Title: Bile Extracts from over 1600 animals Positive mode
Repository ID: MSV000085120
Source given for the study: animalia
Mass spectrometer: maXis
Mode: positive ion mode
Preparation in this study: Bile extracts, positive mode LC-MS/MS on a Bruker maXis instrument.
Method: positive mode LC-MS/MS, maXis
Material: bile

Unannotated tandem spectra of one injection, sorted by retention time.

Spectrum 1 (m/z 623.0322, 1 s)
Strong [25-100%]: 477.9899, 540.0067, 558.0208, 623.0325. Medium [5-25%]: 287.9460, 289.9462, 331.9493, 333.9493, 351.9590, 353.9621, 393.9707, 413.9783, 415.9722, 455.9878, 475.9959, 541.0059. Weak [0-5%]: 125.9918, 290.9240, 311.9436, 349.9683, 371.9722, 373.9622, 395.9649, 416.9666, 457.9884, 476.9971, 478.9851.

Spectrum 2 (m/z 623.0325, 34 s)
Strong [25-100%]: 477.9875, 540.0045, 558.0158, 623.0322. Medium [5-25%]: 269.9400, 287.9498, 289.9453, 331.9533, 351.9554, 393.9692, 413.9766, 415.9719, 455.9846, 457.9881, 475.9948, 476.9998, 541.0124, 559.0235. Weak [0-5%]: 125.9897, 204.9750, 245.9350, 274.9343, 290.9340, 291.9417, 309.9471, 311.9349, 329.9605, 332.9381, 333.9487, 353.9577, 371.9715, 373.9660, 391.9718, 395.9651, 478.9828, 542.0019.

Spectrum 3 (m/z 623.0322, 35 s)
Strong [25-100%]: 477.9908, 540.0064, 558.0161, 623.0332. Medium [5-25%]: 125.9903, 289.9440, 290.9266, 331.9554, 351.9595, 352.9449, 353.9444, 373.9684, 393.9706, 413.9725, 415.9720, 455.9897, 475.9944, 541.0058, 559.0266. Weak [0-5%]: 245.9407, 246.9273, 247.9324, 269.9399, 274.9250, 287.9493, 291.9369, 329.9631, 333.9551, 354.9382, 395.9651, 411.9828, 416.9569, 457.9734, 478.9838, 494.0019, 539.8710.

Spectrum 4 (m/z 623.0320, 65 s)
Strong [25-100%]: 477.9900, 540.0056, 558.0148, 623.0325. Medium [5-25%]: 287.9485, 289.9420, 329.9549, 331.9535, 351.9599, 373.9626, 393.9680, 413.9783, 415.9725, 455.9876, 457.9847, 475.9932, 541.0055, 559.0182. Weak [0-5%]: 204.9789, 245.9390, 269.9336, 290.9279, 291.9414, 311.9438, 333.9508, 352.9417, 353.9508, 354.9351, 395.9684, 478.9906.

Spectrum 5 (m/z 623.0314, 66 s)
Strong [25-100%]: 393.9716, 477.9898, 540.0054, 558.0163, 623.0317. Medium [5-25%]: 125.9903, 289.9448, 290.9294, 329.9587, 331.9524, 351.9604, 353.9549, 413.9785, 415.9690, 455.9883, 457.9825, 475.9962, 478.9917, 541.0100. Weak [0-5%]: 245.9387, 269.9305, 287.9468, 291.9391, 309.9519, 311.9506, 333.9476, 352.9516, 354.9431, 373.9639, 391.9798, 395.9661, 411.9689, 416.9545, 559.0220.

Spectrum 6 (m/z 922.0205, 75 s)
Strong [25-100%]: 922.0185. Medium [5-25%]: 301.1222, 301.1504. Weak [0-5%]: 251.1473, 297.1339, 315.0854, 546.2131.

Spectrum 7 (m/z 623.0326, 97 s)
Strong [25-100%]: 477.9903, 540.0065, 558.0175, 623.0335. Medium [5-25%]: 125.9912, 289.9426, 331.9539, 351.9616, 393.9701, 413.9759, 415.9727, 455.9876, 457.9819, 475.9940, 478.9806, 541.0093. Weak [0-5%]: 204.9771, 269.9406, 287.9484, 291.9395, 309.9466, 329.9596, 333.9493, 352.9427, 353.9558, 373.9653, 391.9773, 395.9677, 416.9554, 559.0267.

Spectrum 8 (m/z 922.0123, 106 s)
Strong [25-100%]: 922.0163. Medium [5-25%]: 217.0883. Weak [0-5%]: 262.1649, 621.9774, 789.9332.

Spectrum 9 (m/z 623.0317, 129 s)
Strong [25-100%]: 475.9922, 477.9874, 540.0067, 558.0164, 623.0327. Medium [5-25%]: 289.9440, 291.9360, 329.9601, 331.9533, 351.9580, 353.9575, 393.9702, 395.9628, 413.9771, 415.9744, 455.9865, 457.9860, 478.9848, 541.0100, 559.0132. Weak [0-5%]: 125.9915, 267.9469, 269.9424, 287.9474, 290.9306, 309.9518, 333.9499, 349.9668, 352.9435, 371.9665, 373.9633, 416.9532.

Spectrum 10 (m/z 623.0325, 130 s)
Strong [25-100%]: 477.9881, 540.0068, 558.0178, 623.0317. Medium [5-25%]: 287.9490, 289.9438, 331.9511, 351.9608, 393.9709, 395.9679, 413.9733, 415.9715, 455.9885, 457.9854, 475.9902, 478.9861, 541.0103. Weak [0-5%]: 125.9900, 204.9737, 247.9303, 269.9285, 274.9360, 290.9323, 291.9373, 292.9260, 311.9512, 329.9601, 333.9501, 352.9490, 353.9531, 373.9614, 391.9747, 394.9673, 411.9803, 416.9632, 559.0235.

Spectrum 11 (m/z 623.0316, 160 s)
Strong [25-100%]: 477.9896, 540.0061, 558.0189, 623.0316. Medium [5-25%]: 269.9362, 289.9437, 290.9270, 331.9563, 351.9567, 353.9511, 393.9698, 413.9772, 415.9698, 455.9859, 457.9821, 475.9951, 478.9750, 541.0109. Weak [0-5%]: 287.9499, 291.9378, 309.9475, 311.9445, 329.9583, 333.9497, 354.9444, 391.9733, 395.9646.

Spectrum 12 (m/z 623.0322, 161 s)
Strong [25-100%]: 475.9926, 477.9879, 540.0063, 558.0183, 623.0327. Medium [5-25%]: 289.9427, 331.9540, 351.9596, 353.9560, 373.9649, 393.9706, 413.9760, 415.9746, 455.9850, 457.9871, 478.9923, 541.0082. Weak [0-5%]: 247.9348, 269.9339, 287.9444, 290.9264, 291.9404, 292.9258, 309.9540, 311.9482, 329.9544, 333.9514, 349.9642, 395.9682, 416.9578, 476.9965, 539.8713, 559.0094.

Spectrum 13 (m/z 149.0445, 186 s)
Strong [25-100%]: 102.9692, 103.0573, 115.0029, 133.0130, 134.0148. Medium [5-25%]: 104.0486, 105.0278, 120.0824.

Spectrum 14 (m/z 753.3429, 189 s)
Strong [25-100%]: 120.0823, 171.0739, 172.0706, 189.0869, 200.1386, 205.0973, 217.0814, 228.1346, 285.1431, 319.1389, 320.1229, 421.1747, 432.2245, 518.1852, 535.2166, 631.2807, 648.2999. Medium [5-25%]: 201.1134, 219.1369, 231.0878, 235.1046, 263.0995, 274.1216, 291.1497, 351.1578, 364.1622, 371.1228, 388.1495, 404.2224, 416.1474, 473.1558, 490.1994, 603.2990, 620.3158, 735.3181, 753.3337.

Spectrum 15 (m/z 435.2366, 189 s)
Strong [25-100%]: 140.0695, 203.1022, 231.1017, 244.1646, 325.1867. Medium [5-25%]: 101.0686, 120.0821, 129.1031, 136.0753, 155.0617, 168.0733, 169.0943, 173.0954, 173.1272, 174.0951, 183.1495, 184.1134, 185.0904, 187.1107, 201.0905, 201.1163, 203.0554, 204.0861, 211.1373, 215.1401, 217.0839, 219.1166, 226.1562, 245.1733, 264.1744, 302.1277, 313.1957, 341.1880, 358.2055, 362.1118, 396.2256.

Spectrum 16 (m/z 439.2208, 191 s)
Strong [25-100%]: 105.0327, 110.0710, 121.0319, 129.1023, 143.1190, 174.0898, 215.1391, 227.1040, 357.1783, 396.1478. Medium [5-25%]: 116.0676, 120.0760, 147.1135, 156.0783, 171.1119, 186.1268, 199.1021, 201.0895, 204.1001, 215.0827, 221.0968, 223.0731, 229.1515, 230.1418, 231.1064, 235.1201, 237.1273, 239.1162, 260.1918, 267.0964, 310.1427, 356.1306, 378.1392, 388.2008, 424.1495, 437.2138.

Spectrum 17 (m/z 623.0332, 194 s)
Strong [25-100%]: 477.9908, 540.0062, 558.0180, 623.0340. Medium [5-25%]: 289.9441, 331.9525, 351.9606, 393.9704, 413.9794, 415.9715, 455.9868, 457.9807, 475.9921, 541.0103, 559.0272. Weak [0-5%]: 125.9908, 204.9732, 269.9337, 287.9459, 290.9232, 291.9377, 311.9452, 329.9573, 333.9482, 353.9611, 373.9620, 391.9754, 395.9659, 411.9770, 416.9553, 478.9852.

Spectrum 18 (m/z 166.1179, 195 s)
Strong [25-100%]: 98.0602, 106.0732, 110.0759, 115.0369, 136.0559, 136.0907, 138.0565, 140.0328, 142.0626, 151.0234, 158.0878.

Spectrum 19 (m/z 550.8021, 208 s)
Strong [25-100%]: 148.0031, 208.0626, 333.2205, 458.2299, 494.2552, 534.2443, 535.2527. Medium [5-25%]: 126.0209, 129.0974, 132.1020, 157.0944, 197.1272, 201.1285, 217.0854, 225.1312, 226.1165, 243.1432, 298.1458, 315.2172, 334.2266, 339.1998, 350.1408, 351.1491, 351.2250, 352.2317, 369.2439, 409.2353, 427.2511, 459.1908, 459.2372, 460.2432, 476.2480, 477.2432, 495.2615, 516.2373, 517.2311.

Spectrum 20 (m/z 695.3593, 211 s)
Strong [25-100%]: 187.1436, 215.1377, 429.2359. Medium [5-25%]: 120.0795, 177.1086, 184.0716, 185.1247, 187.1112, 193.0965, 205.0862, 229.1256, 235.1054, 242.1493, 245.1068, 263.1024, 263.1401, 267.1262, 314.2061, 317.1772, 318.1957, 328.1656, 334.1695, 362.1690, 364.1573, 365.1567, 430.2418, 445.2104, 449.1784, 460.2414, 467.1994, 468.1880, 481.2320, 543.2626, 614.3384, 677.3403, 695.3541.

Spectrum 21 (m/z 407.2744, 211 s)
Strong [25-100%]: 231.1143, 249.1247, 335.2368, 336.2394, 353.2458, 371.2563. Medium [5-25%]: 120.0792, 121.0884, 129.0569, 129.0998, 136.0756, 159.0925, 159.1193, 181.1259, 187.1215, 193.1262, 197.1289, 198.1353, 200.1358, 204.1064, 213.1276, 215.1400, 221.1467, 225.1641, 241.1604, 243.0965, 243.1766, 277.1150, 279.1719, 280.1671, 307.2422, 317.2209, 325.2500, 354.2440, 372.2586, 389.2226.

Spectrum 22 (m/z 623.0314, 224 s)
Strong [25-100%]: 477.9882, 540.0060, 558.0154, 623.0314. Medium [5-25%]: 289.9430, 331.9529, 351.9574, 353.9555, 393.9711, 413.9779, 415.9731, 455.9894, 457.9849, 475.9954, 541.0092. Weak [0-5%]: 125.9902, 269.9370, 287.9470, 290.9279, 309.9520, 329.9583, 333.9491, 373.9647, 395.9659, 478.9860, 559.0136.

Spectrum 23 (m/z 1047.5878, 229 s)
Strong [25-100%]: 460.2508, 462.2646, 478.2611, 479.2662, 480.2764, 496.2714, 497.2758, 498.2809, 514.2833, 532.2938. Medium [5-25%]: 335.2364, 337.2498, 353.2464, 448.2512, 461.2541, 463.2695, 464.2677, 466.2634, 481.2811, 482.2799, 499.2897, 515.2837, 516.2896, 520.2734, 533.2977, 538.2765, 554.2769. Weak [0-5%]: 126.0232, 208.0652, 319.2399, 336.2402, 338.2549, 467.2661, 494.2535, 512.2643, 517.2963.

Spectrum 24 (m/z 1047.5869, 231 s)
Strong [25-100%]: 460.2521, 462.2652, 478.2598, 480.2758, 496.2716, 497.2773, 514.2838, 532.2922. Medium [5-25%]: 126.0219, 208.0672, 335.2387, 336.2346, 337.2453, 353.2434, 448.2477, 458.2427, 461.2591, 463.2695, 464.2698, 466.2626, 476.2482, 479.2640, 481.2768, 482.2860, 494.2535, 496.1649, 498.2859, 499.2773, 512.2634, 515.2903, 516.2766, 530.2838, 533.2958, 538.2839, 554.2742. Weak [0-5%]: 513.2416.

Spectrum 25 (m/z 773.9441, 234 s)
Strong [25-100%]: 460.2513, 462.2654, 478.2607, 479.2635, 480.2729, 496.2713, 497.2734, 514.2809. Medium [5-25%]: 126.0204, 335.2363, 337.2507, 353.2466, 371.2570, 461.2524, 463.2682, 464.2693, 481.2765, 482.2794, 498.2780, 515.2852, 516.2882. Weak [0-5%]: 208.0648, 227.1420, 317.2249, 319.2418, 336.2393, 338.2551, 352.1599, 354.2492, 355.2592, 372.2600, 378.1739, 494.2574, 499.2777, 500.2860, 512.2651.

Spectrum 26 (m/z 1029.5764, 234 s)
Strong [25-100%]: 462.2664, 478.2608, 480.2759, 496.2709, 497.2747, 498.2841, 514.2817, 515.2849, 516.2951. Medium [5-25%]: 460.2503, 463.2688, 479.2654, 481.2793, 482.2776, 499.2894, 517.2991, 1027.5601, 1029.5736. Weak [0-5%]: 126.0218, 335.2358, 337.2513, 353.2475, 461.2543, 464.2680, 494.2560, 495.2606, 500.2879, 512.2668, 513.2687, 518.2983, 532.2983, 536.2661, 1009.5510, 1011.5639, 1012.5709, 1013.5787.

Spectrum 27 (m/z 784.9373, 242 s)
Strong [25-100%]: 337.2516, 462.2666, 463.2693, 480.2764, 481.2801, 538.2800, 539.2848. Medium [5-25%]: 338.2540, 464.2674, 482.2842, 498.2818, 499.2903, 516.3019, 520.2715, 521.2757, 540.2828. Weak [0-5%]: 126.0230, 208.0644, 227.1397, 319.2380, 320.2392, 339.2572, 352.1570, 354.1703, 366.1685, 368.1900, 413.2584, 482.2307, 484.2464, 498.1427, 500.2870, 502.2664, 517.2951, 522.2680, 538.1524, 541.2746.

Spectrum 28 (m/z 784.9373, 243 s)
Strong [25-100%]: 337.2489, 462.2656, 463.2687, 480.2792, 538.2791, 539.2838. Medium [5-25%]: 338.2542, 464.2677, 481.2787, 482.2754, 498.2854, 499.2937, 516.2947, 520.2715, 521.2729, 540.2825. Weak [0-5%]: 126.0202, 159.1177, 208.0667, 209.1328, 227.1399, 319.2424, 339.2563, 366.1642, 413.2660, 414.2667, 462.1228, 483.2802, 484.2482, 500.2863, 502.2655, 517.3037, 522.2751, 538.1295, 539.1893, 541.2844.

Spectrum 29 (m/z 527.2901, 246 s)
Strong [25-100%]: 148.0028, 337.2524, 413.2659, 462.2679, 463.2675, 480.2780, 484.2487, 502.2537, 520.2704, 521.2677. Medium [5-25%]: 126.0225, 159.1125, 197.1313, 199.1461, 208.0623, 209.1328, 213.1615, 227.1419, 319.2444, 320.2465, 338.2526, 352.1590, 355.2670, 377.2430, 395.2512, 396.2566, 414.2713, 464.2661, 481.2797, 485.2512, 486.2474, 498.2917, 503.2570, 521.2064, 522.2585. Weak [0-5%]: 147.1189.

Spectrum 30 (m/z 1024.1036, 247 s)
Strong [25-100%]: 462.2644, 480.2763, 481.2796, 498.2863, 516.2993. Medium [5-25%]: 337.2533, 463.2702, 464.2794, 482.2846, 499.2883, 500.2894, 517.3036. Weak [0-5%]: 126.0252, 227.1178, 338.2513, 463.2169, 465.2800, 466.2878, 478.2688, 481.0330, 482.2060, 483.2891, 496.2674, 497.2721, 498.1642, 516.1956, 518.2936, 538.2950, 997.5538, 997.5966, 998.6019, 1013.5930, 1014.5396, 1014.5912, 1015.5871, 1016.6079.
